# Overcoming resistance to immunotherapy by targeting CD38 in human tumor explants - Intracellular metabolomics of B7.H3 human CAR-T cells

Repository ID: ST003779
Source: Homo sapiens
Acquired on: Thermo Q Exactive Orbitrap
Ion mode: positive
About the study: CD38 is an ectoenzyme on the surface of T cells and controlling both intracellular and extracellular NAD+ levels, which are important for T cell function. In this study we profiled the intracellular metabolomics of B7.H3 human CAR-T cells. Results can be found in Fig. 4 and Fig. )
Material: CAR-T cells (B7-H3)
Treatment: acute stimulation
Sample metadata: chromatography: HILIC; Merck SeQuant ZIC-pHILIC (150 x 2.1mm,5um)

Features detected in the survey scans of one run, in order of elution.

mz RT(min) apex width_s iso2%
235.093 13.80 6.3e5 19 -
101.090 13.80 3.4e5 42 -
130.159 13.87 2.5e6 7 -
136.062 13.89 4.7e5 271 -
104.071 13.99 1.8e6 6 -
88.076 13.99 1.2e6 525 -
102.074 13.99 8.1e5 9 -
138.106 13.99 4.9e5 6 -
187.144 14.01 3.4e5 461 -
70.065 14.01 3.3e5 8 -
175.180 14.05 4.1e5 11 -
197.101 14.07 9.8e5 16 -
138.106 14.07 7.4e5 5 -
175.130 14.07 6.4e5 16 -
175.107 14.07 3.4e5 18 -
185.118 14.09 5.6e5 12 -
253.097 14.09 4.4e5 21 -
130.098 14.11 2.4e6 22 -
158.093 14.13 2.3e6 21 -
184.130 14.13 1.5e6 21 -
116.071 14.13 1.4e6 22 -
122.085 14.13 6.6e5 24 -
207.109 14.13 4.9e5 16 -
70.065 14.13 4.6e5 11 -
127.098 14.13 4.5e5 20 -
157.109 14.13 4.1e5 15 -
779.609 14.13 4.0e5 9 -
138.106 14.15 1.1e6 12 -
219.083 14.15 5.1e5 15 -
187.132 14.15 4.5e5 22 -
175.112 14.17 1.3e6 27 -
175.182 14.17 3.9e5 11 -
172.108 14.17 3.8e5 37 -
116.082 14.19 4.5e5 35 -
167.104 14.21 9.1e5 22 -
136.103 14.21 3.3e5 13 -
128.954 14.23 1.3e6 122 -
185.136 14.23 7.4e5 20 -
185.121 14.23 6.3e5 11 -
714.477 14.25 6.3e5 12 -
157.109 14.25 3.2e5 6 -
112.087 14.31 1.1e6 50 -
104.071 14.33 1.7e6 6 -
120.095 14.34 5.2e5 44 -
138.106 14.40 4.3e5 12 -
202.119 14.50 2.4e6 31 2
229.130 14.50 4.9e5 37 8
189.135 14.54 1.1e6 18 -
156.077 14.62 6.3e5 80 -
166.071 14.70 4.6e5 123 -
235.093 14.72 1.3e6 26 -
322.910 14.80 3.6e5 304 -
236.124 14.88 3.3e5 27 -
129.066 14.90 6.3e5 38 -
147.077 15.04 1.4e6 32 -
203.103 15.04 6.6e5 37 -
221.113 15.06 8.1e5 35 -
257.933 15.42 9.4e5 20 -
262.889 15.46 5.2e5 19 -
284.871 15.46 3.3e5 19 -
104.071 15.48 2.4e6 173 -
284.197 15.50 4.9e5 175 -
173.137 15.50 3.1e5 466 -
168.139 15.68 5.8e5 464 -
128.107 15.70 4.5e5 468 -
236.124 16.14 3.7e5 25 -
176.103 16.50 2.5e6 28 -
261.121 16.62 4.2e5 178 -
164.103 16.94 9.1e5 40 -
163.072 16.96 2.1e6 23 -
75.055 17.10 4.4e5 30 -
165.080 17.34 6.8e5 13 -
105.066 17.41 6.1e5 24 -
269.061 17.43 8.6e5 27 -
374.904 17.43 4.5e5 78 -
165.097 17.43 3.1e5 20 -
148.061 17.45 1.2e6 34 -
165.093 17.47 5.3e5 22 -
194.118 17.47 3.8e5 8 -
135.077 17.53 1.0e6 26 -
143.040 17.53 8.6e5 192 -
147.077 17.53 4.5e5 28 -
166.085 17.55 8.1e5 28 -
194.115 17.63 1.1e6 14 -
146.165 17.63 8.0e5 56 -
191.084 17.63 4.7e5 27 -
128.948 17.67 1.1e6 7 -
180.964 17.69 5.2e5 15 -
234.077 17.71 2.0e6 43 -
105.042 17.71 4.2e5 6 -
128.945 17.77 7.0e5 24 -
128.965 17.77 5.0e5 21 -
128.940 17.77 4.0e5 24 -
499.829 17.79 3.8e5 21 -
466.843 17.80 3.5e5 19 -
102.974 17.80 3.4e5 18 -
800.813 17.82 2.4e6 17 -
105.043 17.82 8.6e5 19 -
403.886 17.82 8.4e5 19 -
358.918 17.82 7.5e5 16 -
769.812 17.82 6.6e5 18 -
623.829 17.82 6.5e5 9 -
665.821 17.82 6.4e5 16 -
625.789 17.82 5.3e5 16 -
634.820 17.82 5.2e5 6 -
637.797 17.82 5.2e5 14 -
758.821 17.82 4.9e5 14 -
687.802 17.82 4.1e5 19 -
950.739 17.82 4.0e5 13 -
771.785 17.82 4.0e5 15 -
729.794 17.82 3.6e5 21 -
709.785 17.82 3.6e5 18 -
886.766 17.82 3.1e5 11 -
572.852 17.82 3.1e5 17 -
782.776 17.84 2.5e6 17 -
354.896 17.84 2.4e6 19 -
822.795 17.84 2.3e6 17 -
720.776 17.84 2.3e6 18 8
764.740 17.84 2.1e6 17 -
398.886 17.84 1.9e6 21 -
804.759 17.84 1.8e6 18 -
884.795 17.84 1.6e6 19 -
742.758 17.84 1.4e6 16 -
610.866 17.84 1.3e6 17 -
778.831 17.84 1.0e6 17 -
928.760 17.84 9.3e5 18 -
968.778 17.84 9.1e5 16 -
464.859 17.84 8.8e5 14 -
791.794 17.84 7.4e5 8 -
833.786 17.84 6.9e5 19 -
234.928 17.84 6.5e5 22 -
853.795 17.84 6.2e5 14 -
106.972 17.84 6.0e5 17 -
404.887 17.84 5.5e5 16 -
234.902 17.84 5.5e5 22 -
526.832 17.84 5.5e5 15 -
541.821 17.84 5.0e5 18 -
842.802 17.84 4.7e5 9 -
677.814 17.84 4.5e5 17 -
954.685 17.84 4.4e5 16 -
612.838 17.84 4.3e5 18 -
866.728 17.84 4.2e5 14 -
910.722 17.84 4.0e5 22 -
594.806 17.84 3.7e5 15 -
186.957 17.84 3.5e5 14 -
104.008 17.84 3.4e5 21 -
603.821 17.84 3.1e5 16 -
760.794 17.86 2.0e6 15 -
242.285 17.86 1.5e6 24 -
698.766 17.86 1.5e6 18 -
826.740 17.86 1.1e6 16 -
780.803 17.86 6.7e5 19 -
685.829 17.86 5.9e5 13 -
749.803 17.86 5.1e5 15 -
895.785 17.86 4.6e5 14 -
802.785 17.86 3.9e5 11 -
142.967 17.86 3.5e5 16 -
274.898 17.88 7.8e5 23 -
128.969 17.88 7.2e5 14 -
128.938 17.88 6.9e5 24 -
864.785 17.88 6.6e5 14 -
727.822 17.88 5.9e5 15 -
561.829 17.88 5.2e5 15 -
990.758 17.88 5.0e5 23 -
643.839 17.88 4.9e5 17 -
656.803 17.88 4.5e5 11 -
426.869 17.88 3.9e5 15 -
711.757 17.88 3.7e5 15 -
168.939 17.88 3.6e5 23 -
870.703 17.88 3.1e5 18 -
906.778 17.90 2.1e6 17 -
694.848 17.90 1.2e6 18 -
844.776 17.90 1.1e6 18 -
274.895 17.90 1.0e6 23 -
553.815 17.90 9.0e5 17 -
811.804 17.90 7.6e5 14 -
425.869 17.90 7.3e5 19 -
581.839 17.90 6.4e5 13 -
718.803 17.90 6.4e5 17 -
169.980 17.90 6.2e5 24 -
866.759 17.90 4.6e5 19 -
317.916 17.90 4.4e5 16 -
731.753 17.90 4.3e5 11 -
572.807 17.90 4.0e5 19 -
823.797 17.90 3.9e5 19 -
550.839 17.90 3.6e5 13 -
248.931 17.90 3.4e5 21 -
917.768 17.90 3.1e5 21 -
297.922 17.90 3.1e5 21 -
128.960 17.92 1.9e6 24 -
234.908 17.92 1.0e6 21 -
605.794 17.92 5.0e5 16 -
678.771 17.92 4.4e5 15 -
128.966 17.92 4.1e5 13 -
645.812 17.92 3.9e5 15 -
784.736 17.92 3.6e5 17 -
84.964 17.92 3.1e5 9 -
382.879 17.94 1.1e6 18 -
274.936 17.94 8.3e5 21 -
128.971 17.94 7.3e5 7 -
519.839 17.94 4.5e5 15 -
655.833 17.94 3.9e5 21 -
593.807 17.94 3.1e5 14 -
707.812 17.96 5.3e5 17 -
539.848 17.96 4.2e5 17 -
932.704 17.96 3.9e5 21 -
907.780 17.96 3.6e5 19 -
740.785 17.96 3.6e5 18 -
292.921 17.96 3.5e5 19 -
699.797 17.96 3.3e5 15 -
166.975 17.96 3.0e5 28 -
128.963 17.98 5.7e5 23 -
696.821 17.98 5.0e5 19 -
875.776 17.98 4.0e5 23 -
549.870 17.98 3.6e5 19 -
813.775 17.98 3.0e5 19 -
212.033 18.00 9.0e5 26 -
128.946 18.00 7.9e5 16 -
170.951 18.01 5.4e5 23 -
128.936 18.01 4.7e5 11 -
128.916 18.03 9.1e5 18 -
128.993 18.07 7.4e5 9 -
128.950 18.09 2.2e6 6 -
146.154 18.09 4.4e5 121 -
78.956 18.09 3.1e5 6 -
140.972 18.13 5.9e5 20 -
175.119 18.13 3.2e5 16 -
356.856 18.19 2.1e6 14 -
396.849 18.19 1.2e6 14 -
568.785 18.19 5.0e5 8 -
224.913 18.19 3.9e5 14 -
440.839 18.19 3.7e5 9 -
462.821 18.21 9.3e5 9 -
334.874 18.21 5.9e5 13 -
502.814 18.21 4.9e5 9 -
418.857 18.21 4.3e5 13 -
184.920 18.23 2.3e6 15 -
268.903 18.23 3.6e5 12 -
202.217 18.25 1.8e6 601 -
105.043 18.27 2.6e6 5 -
74.097 18.27 1.1e6 54 -
79.990 18.27 4.5e5 7 -
144.139 18.27 3.8e5 589 -
90.092 18.27 3.4e5 5 -
95.061 18.27 3.2e5 8 -
78.956 18.29 2.1e6 18 -
266.866 18.31 2.1e6 12 16
306.858 18.31 1.5e6 12 -
372.830 18.31 9.7e5 9 -
412.823 18.31 6.8e5 9 -
478.795 18.31 5.1e5 7 -
200.894 18.32 9.1e5 17 -
494.769 18.34 4.0e5 12 -
510.743 18.34 3.7e5 10 -
388.804 18.36 6.4e5 10 -
428.797 18.36 4.7e5 11 -
176.876 18.38 2.3e6 8 -
94.930 18.38 1.5e6 14 -
162.900 18.38 1.2e6 16 -
210.089 18.38 4.0e5 28 -
250.051 18.40 2.6e6 29 8
282.840 18.40 1.2e6 17 -
322.832 18.40 8.8e5 17 -
178.874 18.40 4.9e5 13 -
338.806 18.40 4.1e5 7 -
298.814 18.40 4.0e5 12 -
194.118 18.40 3.2e5 11 -
404.778 18.40 3.1e5 16 -
234.918 18.44 2.1e6 5 -
274.911 18.44 1.4e6 5 -
340.882 18.44 5.9e5 5 -
318.900 18.44 4.9e5 10 -
380.875 18.44 3.1e5 7 -
146.165 18.63 7.3e5 89 -
228.196 18.67 4.8e5 106 -
144.982 18.69 6.5e5 113 -
340.883 18.77 4.5e5 35 -
274.911 18.83 9.5e5 36 -
234.918 18.85 1.2e6 36 -
194.116 18.85 3.1e5 36 -
168.946 18.91 8.3e5 41 -
109.101 18.95 3.9e5 89 -
155.107 18.95 3.0e5 45 -
124.087 19.05 1.7e6 5 -
98.071 19.05 8.1e5 10 -
123.041 19.05 7.8e5 16 13
139.018 19.05 3.7e5 22 -
98.072 19.19 1.5e6 5 -
343.145 19.31 8.4e5 33 -
124.087 19.42 1.7e6 5 -
98.072 19.42 8.4e5 5 -
152.048 19.64 5.8e5 107 -
296.926 19.78 4.1e5 49 -
374.904 19.82 7.0e5 49 -
172.134 19.84 2.5e6 99 -
114.092 19.84 1.9e6 44 -
104.071 19.84 1.3e6 35 -
88.076 19.84 1.2e6 35 -
187.225 19.84 1.1e6 658 -
194.085 19.84 7.1e5 49 5
190.108 19.84 5.1e5 49 -
168.139 19.84 4.4e5 112 -
194.118 19.84 4.0e5 49 -
128.107 19.84 3.7e5 89 -
239.139 19.86 1.5e6 93 -
